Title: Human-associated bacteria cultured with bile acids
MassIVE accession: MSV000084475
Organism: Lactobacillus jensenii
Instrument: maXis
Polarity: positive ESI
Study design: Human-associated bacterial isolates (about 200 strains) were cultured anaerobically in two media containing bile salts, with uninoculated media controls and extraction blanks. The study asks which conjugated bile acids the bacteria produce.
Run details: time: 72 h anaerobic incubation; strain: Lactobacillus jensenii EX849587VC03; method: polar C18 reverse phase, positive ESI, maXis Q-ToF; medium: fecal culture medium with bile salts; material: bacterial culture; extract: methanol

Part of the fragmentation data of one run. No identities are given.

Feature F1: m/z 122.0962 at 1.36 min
|| Product m/z || Relative ||
|| 77.0388 || 30 ||
|| 79.0541 || 48 ||
|| 80.0579 || 5 ||
|| 95.0490 || 20 ||
|| 103.0546 || 52 ||
|| 105.0461 || 7 ||
|| 105.0694 || 100 ||
|| 107.0760 || 5 ||
|| 118.0657 || 7 ||

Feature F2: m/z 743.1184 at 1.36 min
|| Product m/z || Relative ||
|| 105.0699 || 19 ||
|| 122.0954 || 22 ||
|| 136.0653 || 7 ||
|| 159.0730 || 5 ||
|| 185.0829 || 8 ||
|| 187.0717 || 6 ||
|| 224.0799 || 5 ||
|| 259.0558 || 6 ||
|| 362.9744 || 5 ||
|| 363.0176 || 6 ||
|| 440.9609 || 5 ||
|| 486.1632 || 7 ||
|| 540.0110 || 9 ||
|| 622.0322 || 100 ||
|| 622.3031 || 5 ||
|| 623.0295 || 7 ||
|| 638.2288 || 5 ||
|| 651.2454 || 6 ||

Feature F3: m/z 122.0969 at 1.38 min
|| Product m/z || Relative ||
|| 77.0386 || 52 ||
|| 78.0412 || 9 ||
|| 79.0541 || 100 ||
|| 95.0499 || 7 ||
|| 96.9955 || 12 ||
|| 103.0540 || 86 ||
|| 104.0546 || 4 ||
|| 105.0460 || 14 ||
|| 105.0699 || 97 ||
|| 106.0738 || 40 ||

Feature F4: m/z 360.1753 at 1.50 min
|| Product m/z || Relative ||
|| 86.0609 || 43 ||
|| 86.0975 || 14 ||
|| 87.0633 || 6 ||
|| 143.1174 || 26 ||
|| 189.0869 || 100 ||
|| 190.0894 || 16 ||
|| 258.1463 || 4 ||

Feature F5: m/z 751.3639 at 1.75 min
|| Product m/z || Relative ||
|| 112.0528 || 12 ||
|| 138.0530 || 13 ||
|| 156.0791 || 23 ||
|| 164.9291 || 11 ||
|| 221.1304 || 12 ||
|| 252.1312 || 11 ||
|| 282.0229 || 11 ||
|| 283.0962 || 21 ||
|| 301.1836 || 12 ||
|| 359.0823 || 14 ||
|| 415.3709 || 13 ||
|| 519.9841 || 11 ||
|| 523.5424 || 13 ||
|| 566.5826 || 13 ||
|| 585.6809 || 14 ||
|| 610.5980 || 12 ||
|| 707.9526 || 11 ||
|| 751.3730 || 100 ||

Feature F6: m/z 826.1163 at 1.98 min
|| Product m/z || Relative ||
|| 146.0570 || 5 ||
|| 188.0708 || 44 ||
|| 205.0985 || 12 ||
|| 206.1007 || 5 ||
|| 622.0297 || 100 ||
|| 623.0424 || 17 ||
|| 624.0258 || 5 ||

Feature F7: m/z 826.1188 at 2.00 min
|| Product m/z || Relative ||
|| 188.0708 || 36 ||
|| 189.0770 || 7 ||
|| 205.0968 || 10 ||
|| 622.0309 || 100 ||
|| 623.0323 || 11 ||

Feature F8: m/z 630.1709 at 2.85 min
|| Product m/z || Relative ||
|| 129.0534 || 9 ||
|| 153.0152 || 13 ||
|| 177.0582 || 7 ||
|| 301.0704 || 5 ||
|| 303.0849 || 100 ||
|| 304.0894 || 8 ||
|| 325.0717 || 18 ||
|| 331.1004 || 73 ||
|| 332.1075 || 5 ||
|| 359.0435 || 8 ||
|| 401.0818 || 6 ||
|| 419.0692 || 7 ||
|| 476.1153 || 27 ||
|| 477.1170 || 4 ||
|| 483.1124 || 18 ||
|| 487.1179 || 10 ||
|| 503.0899 || 9 ||
|| 521.1072 || 6 ||

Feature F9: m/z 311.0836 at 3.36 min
|| Product m/z || Relative ||
|| 108.0442 || 27 ||
|| 109.0487 || 10 ||
|| 109.0666 || 6 ||
|| 146.0609 || 8 ||
|| 154.0578 || 10 ||
|| 155.0681 || 11 ||
|| 156.0114 || 18 ||
|| 156.0761 || 100 ||
|| 161.1305 || 9 ||
|| 172.9603 || 9 ||
|| 187.1516 || 7 ||
|| 218.0245 || 7 ||
|| 230.0780 || 11 ||
|| 237.0484 || 7 ||
|| 245.1077 || 12 ||
|| 267.9202 || 6 ||
|| 295.1119 || 15 ||
|| 311.0800 || 23 ||

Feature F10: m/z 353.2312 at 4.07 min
|| Product m/z || Relative ||
|| 78.9219 || 12 ||
|| 81.0340 || 11 ||
|| 109.1029 || 16 ||
|| 119.0850 || 11 ||
|| 131.9321 || 12 ||
|| 138.9838 || 11 ||
|| 147.1144 || 13 ||
|| 212.1077 || 13 ||
|| 221.0812 || 18 ||
|| 227.1422 || 13 ||
|| 243.0868 || 15 ||
|| 246.9235 || 13 ||
|| 268.9943 || 16 ||
|| 308.9316 || 12 ||
|| 326.1147 || 15 ||
|| 327.1647 || 12 ||
|| 329.9647 || 14 ||
|| 353.2299 || 100 ||

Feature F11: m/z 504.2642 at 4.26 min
|| Product m/z || Relative ||
|| 115.0058 || 5 ||
|| 238.8472 || 5 ||
|| 269.0366 || 5 ||
|| 283.0317 || 5 ||
|| 327.2730 || 5 ||
|| 348.8469 || 6 ||
|| 357.4221 || 6 ||
|| 422.2479 || 4 ||
|| 431.2804 || 5 ||
|| 438.7995 || 4 ||
|| 442.2605 || 6 ||
|| 486.2487 || 12 ||
|| 487.2517 || 10 ||
|| 488.2417 || 5 ||
|| 489.2940 || 5 ||
|| 499.8061 || 4 ||
|| 502.3188 || 7 ||
|| 504.2636 || 100 ||

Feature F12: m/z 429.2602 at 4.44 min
|| Product m/z || Relative ||
|| 158.9715 || 9 ||
|| 179.1118 || 9 ||
|| 191.1281 || 7 ||
|| 201.0112 || 7 ||
|| 204.8825 || 7 ||
|| 217.0760 || 9 ||
|| 224.8972 || 6 ||
|| 239.0832 || 11 ||
|| 264.9326 || 9 ||
|| 267.1162 || 9 ||
|| 276.9530 || 7 ||
|| 299.8392 || 9 ||
|| 300.9702 || 8 ||
|| 320.9690 || 9 ||
|| 332.9366 || 7 ||
|| 379.0335 || 9 ||
|| 390.1476 || 9 ||
|| 429.2661 || 100 ||

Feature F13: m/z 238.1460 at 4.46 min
|| Product m/z || Relative ||
|| 81.0707 || 7 ||
|| 108.0773 || 7 ||
|| 109.0661 || 15 ||
|| 136.1150 || 7 ||
|| 145.0664 || 11 ||
|| 148.0718 || 9 ||
|| 150.1266 || 10 ||
|| 152.9507 || 10 ||
|| 153.9071 || 9 ||
|| 154.9800 || 7 ||
|| 177.0022 || 9 ||
|| 178.1226 || 100 ||
|| 178.9256 || 8 ||
|| 179.1250 || 11 ||
|| 198.1808 || 8 ||
|| 198.9068 || 8 ||
|| 201.8936 || 8 ||
|| 238.1449 || 22 ||

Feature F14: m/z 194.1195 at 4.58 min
|| Product m/z || Relative ||
|| 84.9607 || 6 ||
|| 96.0416 || 6 ||
|| 98.9553 || 5 ||
|| 98.9849 || 7 ||
|| 107.0491 || 90 ||
|| 108.0521 || 19 ||
|| 124.9889 || 4 ||
|| 135.0453 || 100 ||
|| 136.9283 || 8 ||
|| 149.0630 || 7 ||
|| 162.0097 || 7 ||
|| 179.9641 || 5 ||
|| 181.1112 || 5 ||
|| 192.0496 || 5 ||

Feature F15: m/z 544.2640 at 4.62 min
|| Product m/z || Relative ||
|| 80.9447 || 8 ||
|| 90.9768 || 21 ||
|| 110.0727 || 6 ||
|| 177.0170 || 7 ||
|| 265.1377 || 7 ||
|| 268.9633 || 8 ||
|| 291.8750 || 5 ||
|| 347.8316 || 5 ||
|| 347.9664 || 7 ||
|| 352.8640 || 5 ||
|| 355.9160 || 6 ||
|| 356.8149 || 9 ||
|| 359.1023 || 10 ||
|| 366.8025 || 5 ||
|| 376.9577 || 7 ||
|| 388.0434 || 7 ||
|| 464.8855 || 9 ||
|| 544.2658 || 100 ||

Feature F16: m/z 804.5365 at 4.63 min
|| Product m/z || Relative ||
|| 82.9477 || 13 ||
|| 152.9519 || 11 ||
|| 242.0702 || 11 ||
|| 312.8504 || 11 ||
|| 329.2444 || 12 ||
|| 336.8897 || 10 ||
|| 340.1583 || 12 ||
|| 350.9663 || 10 ||
|| 352.9019 || 13 ||
|| 358.8642 || 12 ||
|| 378.8270 || 10 ||
|| 537.2534 || 11 ||
|| 579.9997 || 11 ||
|| 620.7551 || 11 ||
|| 638.8195 || 10 ||
|| 678.1207 || 12 ||
|| 765.9377 || 15 ||
|| 804.5407 || 100 ||

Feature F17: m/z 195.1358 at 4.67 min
|| Product m/z || Relative ||
|| 84.9361 || 7 ||
|| 84.9612 || 13 ||
|| 107.0491 || 94 ||
|| 109.0537 || 10 ||
|| 117.9566 || 11 ||
|| 118.9175 || 9 ||
|| 119.0869 || 10 ||
|| 135.0439 || 100 ||
|| 136.0488 || 22 ||
|| 136.9313 || 9 ||
|| 139.0074 || 13 ||
|| 150.0683 || 12 ||
|| 154.9438 || 5 ||
|| 156.9749 || 14 ||
|| 188.9142 || 8 ||

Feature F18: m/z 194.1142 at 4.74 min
|| Product m/z || Relative ||
|| 105.0694 || 5 ||
|| 107.0506 || 24 ||
|| 107.9276 || 15 ||
|| 121.0516 || 5 ||
|| 135.0435 || 100 ||
|| 136.0455 || 32 ||
|| 140.9496 || 5 ||
|| 147.0812 || 5 ||
|| 149.0503 || 4 ||
|| 168.0819 || 5 ||
|| 170.9125 || 5 ||
|| 179.0627 || 7 ||
|| 187.0416 || 5 ||
|| 188.9258 || 10 ||

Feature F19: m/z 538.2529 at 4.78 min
|| Product m/z || Relative ||
|| 89.0577 || 9 ||
|| 104.1102 || 24 ||
|| 128.9519 || 14 ||
|| 184.0653 || 14 ||
|| 256.1252 || 12 ||
|| 277.9292 || 9 ||
|| 322.8702 || 8 ||
|| 357.8842 || 10 ||
|| 368.9367 || 8 ||
|| 410.2722 || 10 ||
|| 436.8566 || 9 ||
|| 459.1711 || 9 ||
|| 499.1094 || 8 ||
|| 502.2343 || 14 ||
|| 520.2355 || 27 ||
|| 521.2576 || 16 ||
|| 522.2395 || 13 ||
|| 538.2522 || 100 ||

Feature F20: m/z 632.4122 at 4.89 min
|| Product m/z || Relative ||
|| 355.2630 || 100 ||
|| 356.2673 || 28 ||
|| 357.2750 || 6 ||
|| 373.2745 || 22 ||
|| 374.2766 || 7 ||
|| 431.2772 || 14 ||
|| 447.2422 || 18 ||
|| 465.2518 || 31 ||
|| 466.2583 || 9 ||
|| 483.2610 || 7 ||

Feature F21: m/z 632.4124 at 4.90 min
|| Product m/z || Relative ||
|| 337.2529 || 5 ||
|| 355.2640 || 100 ||
|| 356.2672 || 23 ||
|| 373.2725 || 22 ||
|| 428.2713 || 4 ||
|| 431.2767 || 22 ||
|| 432.2824 || 7 ||
|| 447.2415 || 11 ||
|| 448.2486 || 6 ||
|| 465.2555 || 25 ||
|| 466.2576 || 8 ||
|| 483.2635 || 6 ||

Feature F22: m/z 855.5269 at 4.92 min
|| Product m/z || Relative ||
|| 339.2024 || 8 ||
|| 355.2646 || 12 ||
|| 431.2679 || 15 ||
|| 432.2861 || 7 ||
|| 447.2440 || 38 ||
|| 448.1892 || 9 ||
|| 448.2633 || 12 ||
|| 449.2664 || 6 ||
|| 453.2592 || 20 ||
|| 455.2730 || 8 ||
|| 465.2545 || 62 ||
|| 466.2613 || 11 ||
|| 467.2677 || 6 ||
|| 469.2428 || 9 ||
|| 483.2613 || 14 ||
|| 644.0179 || 14 ||
|| 652.3958 || 7 ||
|| 855.5300 || 100 ||

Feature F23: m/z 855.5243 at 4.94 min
|| Product m/z || Relative ||
|| 414.2794 || 7 ||
|| 431.2772 || 7 ||
|| 431.2947 || 9 ||
|| 447.2432 || 43 ||
|| 448.2413 || 24 ||
|| 451.2516 || 8 ||
|| 453.2525 || 17 ||
|| 465.2555 || 63 ||
|| 466.2568 || 28 ||
|| 472.2746 || 7 ||
|| 483.2527 || 19 ||
|| 589.1573 || 7 ||
|| 590.2275 || 7 ||
|| 624.0764 || 7 ||
|| 651.3873 || 9 ||
|| 730.3356 || 9 ||
|| 771.4863 || 7 ||
|| 855.5314 || 100 ||

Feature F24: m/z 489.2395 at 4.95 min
|| Product m/z || Relative ||
|| 80.9478 || 68 ||
|| 121.0997 || 19 ||
|| 213.1560 || 14 ||
|| 330.0073 || 17 ||
|| 391.2448 || 14 ||
|| 411.2456 || 20 ||
|| 429.2309 || 36 ||
|| 431.2821 || 36 ||
|| 432.2859 || 23 ||
|| 433.2435 || 18 ||
|| 438.2423 || 18 ||
|| 447.2429 || 100 ||
|| 448.2422 || 18 ||
|| 453.2611 || 60 ||
|| 454.2620 || 16 ||
|| 465.2480 || 74 ||
|| 466.2697 || 16 ||
|| 483.2681 || 16 ||

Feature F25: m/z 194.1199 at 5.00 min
|| Product m/z || Relative ||
|| 83.0735 || 8 ||
|| 92.9040 || 5 ||
|| 97.9904 || 5 ||
|| 105.0706 || 7 ||
|| 107.0481 || 36 ||
|| 113.0719 || 6 ||
|| 121.0764 || 6 ||
|| 134.0583 || 14 ||
|| 135.0448 || 100 ||
|| 136.0458 || 24 ||
|| 136.9801 || 6 ||
|| 149.0464 || 6 ||
|| 162.0760 || 6 ||
|| 165.9107 || 6 ||
|| 167.9285 || 7 ||
|| 170.9737 || 8 ||
|| 175.0332 || 8 ||
|| 176.9776 || 8 ||

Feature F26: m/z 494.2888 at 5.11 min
|| Product m/z || Relative ||
|| 110.0617 || 13 ||
|| 127.1128 || 16 ||
|| 204.1360 || 10 ||
|| 215.1821 || 9 ||
|| 255.0522 || 11 ||
|| 264.1387 || 9 ||
|| 268.8124 || 9 ||
|| 272.8410 || 11 ||
|| 275.0871 || 11 ||
|| 288.8681 || 11 ||
|| 292.8926 || 10 ||
|| 306.2800 || 10 ||
|| 318.8740 || 10 ||
|| 324.0645 || 9 ||
|| 344.1312 || 9 ||
|| 429.2341 || 11 ||
|| 447.2242 || 12 ||
|| 494.2856 || 100 ||

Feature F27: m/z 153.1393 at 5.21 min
|| Product m/z || Relative ||
|| 83.9492 || 9 ||
|| 84.0057 || 12 ||
|| 84.0242 || 5 ||
|| 85.0396 || 10 ||
|| 96.0834 || 10 ||
|| 96.9371 || 6 ||
|| 100.0968 || 8 ||
|| 108.0819 || 12 ||
|| 113.9855 || 10 ||
|| 114.0895 || 13 ||
|| 125.1053 || 8 ||
|| 153.1411 || 100 ||

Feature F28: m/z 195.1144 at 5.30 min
|| Product m/z || Relative ||
|| 91.0537 || 11 ||
|| 107.0483 || 38 ||
|| 108.0511 || 7 ||
|| 114.9138 || 4 ||
|| 135.0434 || 100 ||
|| 136.0508 || 7 ||
|| 137.0466 || 6 ||
|| 140.9482 || 6 ||
|| 149.1103 || 6 ||
|| 153.0988 || 7 ||
|| 154.9395 || 6 ||
|| 170.9104 || 5 ||
|| 171.9605 || 8 ||
|| 173.9553 || 8 ||
|| 178.9218 || 5 ||

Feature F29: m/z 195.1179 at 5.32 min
|| Product m/z || Relative ||
|| 79.0540 || 11 ||
|| 98.0584 || 8 ||
|| 107.0489 || 97 ||
|| 108.9706 || 6 ||
|| 121.0666 || 6 ||
|| 127.9610 || 8 ||
|| 135.0438 || 100 ||
|| 151.0061 || 7 ||
|| 152.0934 || 11 ||
|| 172.9647 || 12 ||
|| 187.0294 || 6 ||
|| 195.1145 || 7 ||

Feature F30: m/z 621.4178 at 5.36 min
|| Product m/z || Relative ||
|| 125.9923 || 8 ||
|| 274.9346 || 6 ||
|| 289.9412 || 18 ||
|| 309.9534 || 7 ||
|| 331.9573 || 14 ||
|| 353.9627 || 7 ||
|| 371.9673 || 7 ||
|| 393.9701 || 19 ||
|| 413.9794 || 8 ||
|| 415.9734 || 14 ||
|| 455.9886 || 23 ||
|| 457.9839 || 6 ||
|| 475.9922 || 15 ||
|| 477.9893 || 37 ||
|| 494.0063 || 7 ||
|| 540.0065 || 100 ||
|| 541.0051 || 10 ||
|| 558.0159 || 33 ||

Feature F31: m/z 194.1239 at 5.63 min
|| Product m/z || Relative ||
|| 79.0527 || 5 ||
|| 96.9945 || 9 ||
|| 98.0603 || 7 ||
|| 106.0706 || 5 ||
|| 107.0505 || 50 ||
|| 131.9517 || 6 ||
|| 135.0426 || 100 ||
|| 136.0501 || 8 ||
|| 140.9426 || 6 ||
|| 147.0925 || 15 ||
|| 170.9128 || 7 ||
|| 186.9454 || 6 ||

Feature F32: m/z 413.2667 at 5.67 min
|| Product m/z || Relative ||
|| 119.0859 || 17 ||
|| 128.9501 || 10 ||
|| 139.0396 || 10 ||
|| 149.1210 || 9 ||
|| 183.1022 || 13 ||
|| 208.8722 || 14 ||
|| 209.0496 || 8 ||
|| 275.0453 || 12 ||
|| 312.9677 || 9 ||
|| 314.8486 || 9 ||
|| 315.8645 || 9 ||
|| 336.8940 || 10 ||
|| 343.1349 || 10 ||
|| 384.8380 || 11 ||
|| 400.1665 || 7 ||
|| 403.2532 || 11 ||
|| 411.2710 || 11 ||
|| 413.2632 || 100 ||

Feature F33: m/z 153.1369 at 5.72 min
|| Product m/z || Relative ||
|| 84.9594 || 6 ||
|| 91.0548 || 9 ||
|| 96.0810 || 8 ||
|| 100.9511 || 10 ||
|| 111.0931 || 8 ||
|| 153.1372 || 100 ||

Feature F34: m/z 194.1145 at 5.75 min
|| Product m/z || Relative ||
|| 77.0351 || 7 ||
|| 79.9461 || 7 ||
|| 83.9393 || 9 ||
|| 85.9374 || 7 ||
|| 105.0462 || 6 ||
|| 107.0493 || 97 ||
|| 108.0524 || 9 ||
|| 117.0315 || 8 ||
|| 123.1190 || 11 ||
|| 125.9634 || 7 ||
|| 131.9199 || 4 ||
|| 134.0693 || 8 ||
|| 135.0451 || 100 ||
|| 136.0489 || 13 ||
|| 136.9857 || 8 ||
|| 150.0926 || 10 ||
|| 150.8450 || 5 ||
|| 151.0667 || 7 ||

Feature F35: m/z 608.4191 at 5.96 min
|| Product m/z || Relative ||
|| 215.1803 || 5 ||
|| 339.2693 || 6 ||
|| 357.2787 || 100 ||
|| 358.2830 || 26 ||
|| 359.2864 || 5 ||
|| 412.2746 || 4 ||
|| 431.2456 || 18 ||
|| 432.2478 || 6 ||
|| 449.2579 || 25 ||
|| 450.2588 || 7 ||
|| 467.2664 || 14 ||
|| 468.2695 || 5 ||

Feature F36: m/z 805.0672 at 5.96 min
|| Product m/z || Relative ||
|| 415.2825 || 100 ||
|| 416.2856 || 22 ||
|| 433.2931 || 17 ||

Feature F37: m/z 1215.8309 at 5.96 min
|| Product m/z || Relative ||
|| 431.2570 || 6 ||
|| 437.2673 || 10 ||
|| 823.5397 || 100 ||
|| 824.5438 || 56 ||
|| 825.5483 || 15 ||
|| 826.5499 || 4 ||
|| 829.5560 || 29 ||
|| 830.5641 || 7 ||

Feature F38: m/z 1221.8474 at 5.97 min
|| Product m/z || Relative ||
|| 437.2618 || 55 ||
|| 438.2690 || 13 ||
|| 823.5353 || 5 ||
|| 824.5430 || 12 ||
|| 825.5425 || 16 ||
|| 826.5583 || 6 ||
|| 827.5277 || 6 ||
|| 829.5571 || 100 ||
|| 830.5600 || 49 ||
|| 831.5557 || 19 ||

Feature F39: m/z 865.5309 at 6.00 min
|| Product m/z || Relative ||
|| 80.9483 || 23 ||
|| 82.9458 || 6 ||
|| 105.0665 || 6 ||
|| 226.9540 || 6 ||
|| 264.1548 || 6 ||
|| 306.2755 || 6 ||
|| 337.2761 || 17 ||
|| 433.2822 || 6 ||
|| 437.1772 || 7 ||
|| 437.2668 || 16 ||
|| 468.2654 || 6 ||
|| 473.2407 || 100 ||
|| 474.2101 || 8 ||
|| 474.2449 || 16 ||
|| 475.2397 || 42 ||
|| 475.7918 || 10 ||
|| 476.2339 || 12 ||
|| 478.2703 || 8 ||

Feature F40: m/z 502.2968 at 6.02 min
|| Product m/z || Relative ||
|| 93.0733 || 13 ||
|| 98.9859 || 20 ||
|| 147.1154 || 14 ||
|| 189.1665 || 16 ||
|| 321.1378 || 12 ||
|| 361.1709 || 13 ||
|| 361.2738 || 19 ||
|| 365.2015 || 13 ||
|| 369.1828 || 12 ||
|| 369.2130 || 16 ||
|| 385.7925 || 12 ||
|| 391.1796 || 15 ||
|| 415.2843 || 26 ||
|| 419.8728 || 12 ||
|| 421.2587 || 13 ||
|| 437.2600 || 100 ||
|| 438.2584 || 25 ||
|| 459.2556 || 12 ||

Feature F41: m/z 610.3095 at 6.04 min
|| Product m/z || Relative ||
|| 104.1067 || 15 ||
|| 105.1090 || 20 ||
|| 147.1152 || 11 ||
|| 186.9976 || 9 ||
|| 200.9507 || 17 ||
|| 226.8804 || 9 ||
|| 335.1651 || 13 ||
|| 337.2673 || 19 ||
|| 437.2627 || 16 ||
|| 467.2824 || 10 ||
|| 483.2489 || 100 ||
|| 484.2520 || 18 ||
|| 497.2245 || 9 ||
|| 530.7906 || 10 ||
|| 542.3176 || 33 ||
|| 543.3317 || 33 ||
|| 559.7830 || 10 ||
|| 564.1449 || 10 ||

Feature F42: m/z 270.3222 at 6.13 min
|| Product m/z || Relative ||
|| 84.9560 || 63 ||
|| 100.0737 || 32 ||
|| 128.9494 || 64 ||
|| 135.0070 || 66 ||
|| 148.9792 || 55 ||
|| 162.9879 || 45 ||
|| 186.2250 || 100 ||
|| 187.2216 || 97 ||
|| 189.1129 || 32 ||
|| 212.9145 || 51 ||
|| 226.1632 || 67 ||
|| 228.9706 || 60 ||

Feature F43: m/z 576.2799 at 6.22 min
|| Product m/z || Relative ||
|| 104.1080 || 68 ||
|| 105.1112 || 14 ||
|| 146.9741 || 11 ||
|| 158.0344 || 11 ||
|| 261.9799 || 9 ||
|| 313.2746 || 17 ||
|| 345.1185 || 7 ||
|| 422.0341 || 7 ||
|| 422.1732 || 9 ||
|| 437.1959 || 11 ||
|| 459.2499 || 100 ||
|| 460.2530 || 25 ||
|| 478.2624 || 6 ||
|| 518.3180 || 25 ||
|| 519.3262 || 15 ||
|| 521.7838 || 6 ||
|| 573.4667 || 11 ||
|| 574.4784 || 23 ||

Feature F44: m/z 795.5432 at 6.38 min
|| Product m/z || Relative ||
|| 90.9751 || 9 ||
|| 116.0715 || 7 ||
|| 123.1171 || 9 ||
|| 256.9039 || 7 ||
|| 257.0314 || 11 ||
|| 302.9026 || 11 ||
|| 316.8492 || 8 ||
|| 332.9473 || 9 ||
|| 348.9272 || 9 ||
|| 384.8602 || 6 ||
|| 388.9591 || 8 ||
|| 437.2091 || 8 ||
|| 474.7164 || 8 ||
|| 508.9919 || 7 ||
|| 522.2693 || 7 ||
|| 541.1721 || 7 ||
|| 600.9925 || 10 ||
|| 795.5411 || 100 ||

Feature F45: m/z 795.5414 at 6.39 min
|| Product m/z || Relative ||
|| 90.9754 || 7 ||
|| 104.1066 || 10 ||
|| 120.9882 || 10 ||
|| 158.9638 || 8 ||
|| 175.0742 || 9 ||
|| 186.0813 || 9 ||
|| 264.9291 || 6 ||
|| 321.1332 || 9 ||
|| 411.0653 || 7 ||
|| 416.2544 || 9 ||
|| 437.2035 || 9 ||
|| 461.2183 || 7 ||
|| 514.9069 || 8 ||
|| 524.6912 || 8 ||
|| 529.1682 || 7 ||
|| 682.8177 || 7 ||
|| 700.7458 || 7 ||
|| 795.5432 || 100 ||

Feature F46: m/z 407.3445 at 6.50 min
|| Product m/z || Relative ||
|| 104.1050 || 9 ||
|| 148.9346 || 8 ||
|| 151.0304 || 7 ||
|| 158.9653 || 8 ||
|| 182.0784 || 8 ||
|| 196.9118 || 10 ||
|| 237.1154 || 7 ||
|| 337.2654 || 7 ||
|| 343.2201 || 29 ||
|| 376.2735 || 8 ||
|| 405.3871 || 7 ||
|| 407.3426 || 100 ||

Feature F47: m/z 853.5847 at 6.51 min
|| Product m/z || Relative ||
|| 90.9775 || 12 ||
|| 158.9684 || 12 ||
|| 184.0774 || 12 ||
|| 187.0876 || 12 ||
|| 226.9532 || 24 ||
|| 243.0191 || 13 ||
|| 266.2822 || 16 ||
|| 378.9131 || 23 ||
|| 437.1849 || 13 ||
|| 477.2094 || 11 ||
|| 514.8993 || 18 ||
|| 541.7488 || 13 ||
|| 585.1876 || 12 ||
|| 598.5619 || 11 ||
|| 670.6100 || 11 ||
|| 671.6094 || 14 ||
|| 794.5877 || 12 ||
|| 853.5863 || 100 ||

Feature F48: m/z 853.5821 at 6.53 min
|| Product m/z || Relative ||
|| 82.9439 || 10 ||
|| 104.1081 || 10 ||
|| 140.0680 || 10 ||
|| 173.0027 || 9 ||
|| 226.9546 || 21 ||
|| 310.9289 || 31 ||
|| 375.9764 || 10 ||
|| 378.9160 || 33 ||
|| 397.1923 || 11 ||
|| 401.1700 || 9 ||
|| 421.9000 || 9 ||
|| 446.9098 || 22 ||
|| 670.6232 || 16 ||
|| 676.6520 || 9 ||
|| 784.7216 || 9 ||
|| 794.6182 || 9 ||
|| 795.5967 || 13 ||
|| 853.5765 || 100 ||

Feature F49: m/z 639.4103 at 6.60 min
|| Product m/z || Relative ||
|| 90.9769 || 31 ||
|| 158.9625 || 9 ||
|| 162.8999 || 7 ||
|| 162.9374 || 7 ||
|| 174.0282 || 7 ||
|| 200.9460 || 6 ||
|| 237.1595 || 11 ||
|| 242.9331 || 7 ||
|| 258.9097 || 7 ||
|| 279.1666 || 8 ||
|| 372.1818 || 8 ||
|| 400.8906 || 8 ||
|| 479.2375 || 10 ||
|| 495.2592 || 8 ||
|| 505.2494 || 7 ||
|| 573.9445 || 7 ||
|| 582.8979 || 7 ||
|| 639.4043 || 100 ||

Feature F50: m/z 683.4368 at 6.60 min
|| Product m/z || Relative ||
|| 90.9760 || 7 ||
|| 115.9487 || 9 ||
|| 207.0277 || 7 ||
|| 214.1205 || 7 ||
|| 218.9190 || 7 ||
|| 226.9528 || 11 ||
|| 235.9292 || 6 ||
|| 250.1446 || 6 ||
|| 336.1110 || 6 ||
|| 376.2540 || 6 ||
|| 408.1811 || 7 ||
|| 487.2773 || 13 ||
|| 499.1653 || 6 ||
|| 514.4467 || 7 ||
|| 597.2267 || 8 ||
|| 680.4241 || 8 ||
|| 681.4243 || 9 ||
|| 683.4423 || 100 ||

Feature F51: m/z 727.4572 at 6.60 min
|| Product m/z || Relative ||
|| 90.9779 || 9 ||
|| 128.9534 || 9 ||
|| 184.0676 || 14 ||
|| 200.9539 || 13 ||
|| 226.9543 || 7 ||
|| 252.8810 || 9 ||
|| 255.0596 || 7 ||
|| 309.1065 || 11 ||
|| 320.8631 || 30 ||
|| 362.9264 || 9 ||
|| 389.8564 || 8 ||
|| 441.1241 || 10 ||
|| 454.1425 || 7 ||
|| 454.8051 || 8 ||
|| 543.4905 || 15 ||
|| 658.8963 || 8 ||
|| 666.4856 || 10 ||
|| 727.4592 || 100 ||

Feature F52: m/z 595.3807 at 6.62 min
|| Product m/z || Relative ||
|| 128.9527 || 8 ||
|| 165.0933 || 5 ||
|| 184.8858 || 10 ||
|| 200.9529 || 9 ||
|| 240.0759 || 7 ||
|| 249.9169 || 6 ||
|| 252.8773 || 22 ||
|| 260.0958 || 6 ||
|| 262.9248 || 5 ||
|| 301.1349 || 5 ||
|| 305.0041 || 6 ||
|| 311.2846 || 5 ||
|| 345.2285 || 6 ||
|| 346.7913 || 6 ||
|| 378.9078 || 6 ||
|| 568.2228 || 5 ||
|| 579.5185 || 9 ||
|| 595.3835 || 100 ||

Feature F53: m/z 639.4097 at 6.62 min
|| Product m/z || Relative ||
|| 90.9796 || 20 ||
|| 128.9532 || 21 ||
|| 158.9667 || 22 ||
|| 174.9557 || 10 ||
|| 184.8891 || 12 ||
|| 227.9527 || 14 ||
|| 273.1900 || 10 ||
|| 347.7814 || 11 ||
|| 396.8188 || 10 ||
|| 398.8949 || 16 ||
|| 440.8945 || 10 ||
|| 459.2563 || 10 ||
|| 501.1799 || 12 ||
|| 511.2001 || 11 ||
|| 519.2958 || 12 ||
|| 573.2499 || 13 ||
|| 637.1483 || 11 ||
|| 639.4061 || 100 ||

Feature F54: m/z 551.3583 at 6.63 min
|| Product m/z || Relative ||
|| 89.0620 || 10 ||
|| 98.9856 || 9 ||
|| 171.0601 || 10 ||
|| 184.0807 || 7 ||
|| 222.1079 || 12 ||
|| 227.2099 || 10 ||
|| 235.1647 || 8 ||
|| 268.3016 || 9 ||
|| 287.1476 || 7 ||
|| 309.2744 || 9 ||
|| 316.2779 || 9 ||
|| 438.2609 || 7 ||
|| 520.3289 || 7 ||
|| 548.3592 || 9 ||
|| 548.8403 || 7 ||
|| 549.2351 || 7 ||
|| 549.3163 || 17 ||
|| 551.3560 || 100 ||

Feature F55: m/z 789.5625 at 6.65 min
|| Product m/z || Relative ||
|| 86.0981 || 9 ||
|| 158.9672 || 11 ||
|| 184.0739 || 92 ||
|| 226.9540 || 13 ||
|| 309.9919 || 11 ||
|| 310.9278 || 60 ||
|| 314.8474 || 12 ||
|| 317.2102 || 9 ||
|| 359.0648 || 9 ||
|| 388.8558 || 10 ||
|| 415.2896 || 10 ||
|| 424.0828 || 10 ||
|| 453.1218 || 9 ||
|| 460.7555 || 10 ||
|| 514.9040 || 18 ||
|| 666.4941 || 9 ||
|| 750.9035 || 10 ||
|| 789.5632 || 100 ||

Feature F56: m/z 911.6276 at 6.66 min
|| Product m/z || Relative ||
|| 117.9582 || 15 ||
|| 158.9653 || 10 ||
|| 226.9511 || 28 ||
|| 268.8583 || 9 ||
|| 268.9529 || 10 ||
|| 320.8705 || 12 ||
|| 385.2212 || 9 ||
|| 498.9110 || 10 ||
|| 513.2271 || 9 ||
|| 545.2133 || 9 ||
|| 546.8085 || 8 ||
|| 568.8323 || 10 ||
|| 572.8683 || 11 ||
|| 636.8183 || 11 ||
|| 820.3912 || 10 ||
|| 854.6844 || 12 ||
|| 907.5773 || 9 ||
|| 911.6208 || 100 ||

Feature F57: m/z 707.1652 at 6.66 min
|| Product m/z || Relative ||
|| 84.0189 || 12 ||
|| 90.9770 || 19 ||
|| 158.9629 || 23 ||
|| 184.0728 || 100 ||
|| 223.0670 || 12 ||
|| 226.9562 || 23 ||
|| 228.9583 || 11 ||
|| 230.9632 || 13 ||
|| 233.0736 || 13 ||
|| 288.1574 || 12 ||
|| 289.2921 || 14 ||
|| 310.9275 || 16 ||
|| 316.1518 || 12 ||
|| 363.9218 || 13 ||
|| 366.9478 || 12 ||
|| 378.2424 || 12 ||
|| 644.3591 || 12 ||
|| 707.1669 || 76 ||

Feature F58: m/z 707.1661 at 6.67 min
|| Product m/z || Relative ||
|| 83.0627 || 11 ||
|| 83.0892 || 11 ||
|| 90.9776 || 24 ||
|| 128.1424 || 10 ||
|| 184.0742 || 72 ||
|| 200.9555 || 26 ||
|| 226.9423 || 15 ||
|| 379.1990 || 9 ||
|| 415.7982 || 10 ||
|| 429.3175 || 10 ||
|| 511.2207 || 9 ||
|| 524.2674 || 10 ||
|| 524.3173 || 9 ||
|| 665.0082 || 8 ||
|| 672.9335 || 10 ||
|| 673.4211 || 10 ||
|| 704.4667 || 9 ||
|| 707.1703 || 100 ||

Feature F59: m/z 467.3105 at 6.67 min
|| Product m/z || Relative ||
|| 90.9772 || 7 ||
|| 128.9525 || 8 ||
|| 213.1411 || 8 ||
|| 219.0074 || 8 ||
|| 220.8416 || 8 ||
|| 230.0055 || 6 ||
|| 230.2384 || 9 ||
|| 262.9296 || 7 ||
|| 330.2109 || 7 ||
|| 343.2236 || 10 ||
|| 360.3238 || 6 ||
|| 398.6730 || 10 ||
|| 407.2853 || 8 ||
|| 411.2847 || 8 ||
|| 413.3461 || 9 ||
|| 464.4228 || 8 ||
|| 465.2377 || 7 ||
|| 467.3084 || 100 ||

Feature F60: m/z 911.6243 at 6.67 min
|| Product m/z || Relative ||
|| 90.9759 || 27 ||
|| 103.0392 || 16 ||
|| 158.9662 || 25 ||
|| 184.0738 || 18 ||
|| 184.8902 || 11 ||
|| 200.9454 || 26 ||
|| 203.9984 || 16 ||
|| 226.9533 || 43 ||
|| 242.8499 || 11 ||
|| 308.8833 || 11 ||
|| 377.2509 || 18 ||
|| 423.9524 || 14 ||
|| 472.9056 || 15 ||
|| 582.8650 || 12 ||
|| 703.5356 || 12 ||
|| 780.5869 || 13 ||
|| 828.0112 || 12 ||
|| 911.6288 || 100 ||

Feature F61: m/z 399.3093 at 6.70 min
|| Product m/z || Relative ||
|| 159.9721 || 6 ||
|| 183.0643 || 8 ||
|| 189.0989 || 7 ||
|| 196.9197 || 6 ||
|| 248.2078 || 4 ||
|| 252.2729 || 6 ||
|| 298.2746 || 16 ||
|| 318.2935 || 3 ||
|| 330.2799 || 5 ||
|| 336.0706 || 7 ||
|| 343.2191 || 9 ||
|| 399.3083 || 100 ||

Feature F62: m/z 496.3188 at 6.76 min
|| Product m/z || Relative ||
|| 90.9768 || 100 ||
|| 104.1079 || 7 ||
|| 123.1186 || 7 ||
|| 124.9969 || 7 ||
|| 139.0764 || 6 ||
|| 158.9638 || 81 ||
|| 178.0244 || 9 ||
|| 184.0746 || 23 ||
|| 184.8850 || 17 ||
|| 185.0564 || 7 ||
|| 226.9514 || 92 ||
|| 280.1642 || 7 ||
|| 323.1616 || 11 ||
|| 357.2479 || 7 ||
|| 359.1564 || 6 ||
|| 362.9343 || 6 ||
|| 406.1275 || 7 ||
|| 488.3326 || 7 ||

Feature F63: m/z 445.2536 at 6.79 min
|| Product m/z || Relative ||
|| 90.9779 || 36 ||
|| 128.9534 || 10 ||
|| 184.1879 || 4 ||
|| 244.1604 || 9 ||
|| 293.1669 || 7 ||
|| 312.2180 || 5 ||
|| 325.2125 || 6 ||
|| 329.1772 || 7 ||
|| 333.0394 || 9 ||
|| 349.3232 || 8 ||
|| 376.2671 || 10 ||
|| 377.1660 || 13 ||
|| 377.2661 || 100 ||
|| 378.2715 || 9 ||
|| 399.1618 || 6 ||
|| 442.4331 || 7 ||
|| 443.2978 || 42 ||
|| 445.2511 || 5 ||

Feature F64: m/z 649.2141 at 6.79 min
|| Product m/z || Relative ||
|| 90.9760 || 45 ||
|| 158.9641 || 74 ||
|| 161.1367 || 10 ||
|| 181.0841 || 7 ||
|| 184.0729 || 66 ||
|| 184.8886 || 21 ||
|| 200.9515 || 26 ||
|| 226.9485 || 100 ||
|| 232.1356 || 7 ||
|| 252.8739 || 9 ||
|| 282.2773 || 7 ||
|| 312.8393 || 16 ||
|| 365.1220 || 8 ||
|| 371.3011 || 9 ||
|| 511.3949 || 9 ||
|| 520.5061 || 8 ||
|| 589.3806 || 8 ||
|| 647.4537 || 14 ||

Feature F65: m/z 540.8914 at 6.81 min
|| Product m/z || Relative ||
|| 147.0810 || 5 ||
|| 184.8953 || 4 ||
|| 185.8025 || 4 ||
|| 200.9525 || 100 ||
|| 215.1785 || 5 ||
|| 226.9488 || 10 ||
|| 273.1823 || 5 ||
|| 274.2797 || 5 ||
|| 310.8401 || 5 ||
|| 320.7026 || 8 ||
|| 347.9902 || 5 ||
|| 360.8586 || 4 ||
|| 369.9542 || 4 ||
|| 407.2398 || 5 ||
|| 472.1847 || 6 ||
|| 538.5942 || 6 ||

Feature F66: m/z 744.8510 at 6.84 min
|| Product m/z || Relative ||
|| 83.0630 || 6 ||
|| 185.0688 || 4 ||
|| 200.9518 || 100 ||
|| 226.9555 || 12 ||
|| 228.0339 || 5 ||
|| 282.8853 || 5 ||
|| 294.8901 || 4 ||
|| 336.8474 || 5 ||
|| 336.9230 || 30 ||
|| 404.9198 || 4 ||
|| 437.3745 || 5 ||
|| 442.8614 || 5 ||
|| 451.1394 || 4 ||
|| 468.7978 || 4 ||
|| 499.1679 || 5 ||
|| 521.3117 || 4 ||
|| 602.5723 || 5 ||
|| 739.4589 || 4 ||

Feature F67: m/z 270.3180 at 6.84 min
|| Product m/z || Relative ||
|| 87.0634 || 4 ||
|| 124.0891 || 5 ||
|| 126.1261 || 5 ||
|| 186.2219 || 37 ||
|| 187.2307 || 9 ||
|| 201.1024 || 5 ||
|| 204.9900 || 4 ||
|| 254.2477 || 2 ||
|| 270.3164 || 100 ||

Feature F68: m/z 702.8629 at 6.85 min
|| Product m/z || Relative ||
|| 90.9805 || 16 ||
|| 91.0549 || 4 ||
|| 125.0012 || 6 ||
|| 158.9654 || 25 ||
|| 184.0743 || 19 ||
|| 226.9525 || 100 ||
|| 263.0122 || 4 ||
|| 280.8879 || 4 ||
|| 294.8569 || 4 ||
|| 294.9385 || 8 ||
|| 362.8531 || 6 ||
|| 362.9270 || 13 ||
|| 369.3814 || 4 ||
|| 430.9193 || 5 ||
|| 699.4857 || 4 ||
|| 700.4944 || 4 ||

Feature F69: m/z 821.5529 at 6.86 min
|| Product m/z || Relative ||
|| 86.1011 || 7 ||
|| 90.9772 || 21 ||
|| 158.9604 || 10 ||
|| 184.0757 || 40 ||
|| 200.9442 || 9 ||
|| 216.9463 || 8 ||
|| 226.9517 || 16 ||
|| 298.9386 || 8 ||
|| 338.9813 || 9 ||
|| 342.7680 || 9 ||
|| 431.2961 || 7 ||
|| 461.2878 || 7 ||
|| 526.8210 || 7 ||
|| 552.7693 || 7 ||
|| 766.5579 || 7 ||
|| 802.8792 || 7 ||
|| 819.0365 || 7 ||
|| 821.5554 || 100 ||

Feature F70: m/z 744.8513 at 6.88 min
|| Product m/z || Relative ||
|| 90.9769 || 12 ||
|| 133.0841 || 6 ||
|| 140.0692 || 6 ||
|| 158.9632 || 12 ||
|| 200.9530 || 100 ||
|| 216.9384 || 6 ||
|| 226.9548 || 13 ||
|| 264.9271 || 5 ||
|| 270.9723 || 6 ||
|| 300.9570 || 6 ||
|| 336.9304 || 37 ||
|| 404.9198 || 13 ||
|| 415.2220 || 8 ||
|| 424.9935 || 5 ||
|| 514.8973 || 7 ||
|| 552.4660 || 6 ||
|| 560.5027 || 6 ||
|| 613.4155 || 7 ||

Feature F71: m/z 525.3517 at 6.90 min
|| Product m/z || Relative ||
|| 122.9887 || 8 ||
|| 128.9549 || 13 ||
|| 142.9413 || 6 ||
|| 158.9642 || 6 ||
|| 184.0818 || 6 ||
|| 184.8874 || 20 ||
|| 226.9499 || 10 ||
|| 241.2713 || 8 ||
|| 252.8814 || 31 ||
|| 256.9661 || 7 ||
|| 283.2642 || 6 ||
|| 294.8931 || 6 ||
|| 295.2291 || 6 ||
|| 318.8723 || 7 ||
|| 437.2116 || 8 ||
|| 458.3285 || 14 ||
|| 522.4947 || 6 ||
|| 525.3498 || 100 ||

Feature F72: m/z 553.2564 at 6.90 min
|| Product m/z || Relative ||
|| 83.0852 || 2 ||
|| 90.9777 || 6 ||
|| 114.0446 || 2 ||
|| 167.9835 || 2 ||
|| 198.9774 || 2 ||
|| 216.9220 || 4 ||
|| 226.9491 || 4 ||
|| 238.9352 || 2 ||
|| 278.2563 || 2 ||
|| 311.2955 || 5 ||
|| 419.1862 || 10 ||
|| 420.1816 || 2 ||
|| 452.7823 || 2 ||
|| 505.2625 || 2 ||
|| 550.6288 || 11 ||
|| 551.2898 || 3 ||
|| 551.6312 || 4 ||
|| 553.2552 || 100 ||

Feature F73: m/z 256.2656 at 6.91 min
|| Product m/z || Relative ||
|| 84.0773 || 5 ||
|| 88.0772 || 13 ||
|| 89.0787 || 5 ||
|| 100.9576 || 5 ||
|| 103.0936 || 6 ||
|| 111.1170 || 7 ||
|| 114.0921 || 5 ||
|| 144.1370 || 11 ||
|| 146.9592 || 6 ||
|| 153.0180 || 5 ||
|| 172.1704 || 6 ||
|| 186.1828 || 7 ||
|| 186.9177 || 7 ||
|| 190.0056 || 11 ||
|| 212.2033 || 10 ||
|| 233.9024 || 5 ||
|| 241.1348 || 7 ||
|| 256.2629 || 100 ||

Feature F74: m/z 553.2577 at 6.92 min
|| Product m/z || Relative ||
|| 80.9479 || 2 ||
|| 89.8673 || 3 ||
|| 158.9629 || 8 ||
|| 176.0672 || 2 ||
|| 267.2526 || 2 ||
|| 280.9032 || 2 ||
|| 285.0759 || 3 ||
|| 285.8170 || 2 ||
|| 285.8461 || 2 ||
|| 308.3285 || 2 ||
|| 345.2288 || 3 ||
|| 419.1808 || 6 ||
|| 420.1772 || 3 ||
|| 435.2827 || 3 ||
|| 533.3212 || 2 ||
|| 550.6287 || 12 ||
|| 551.6248 || 13 ||
|| 553.2560 || 100 ||
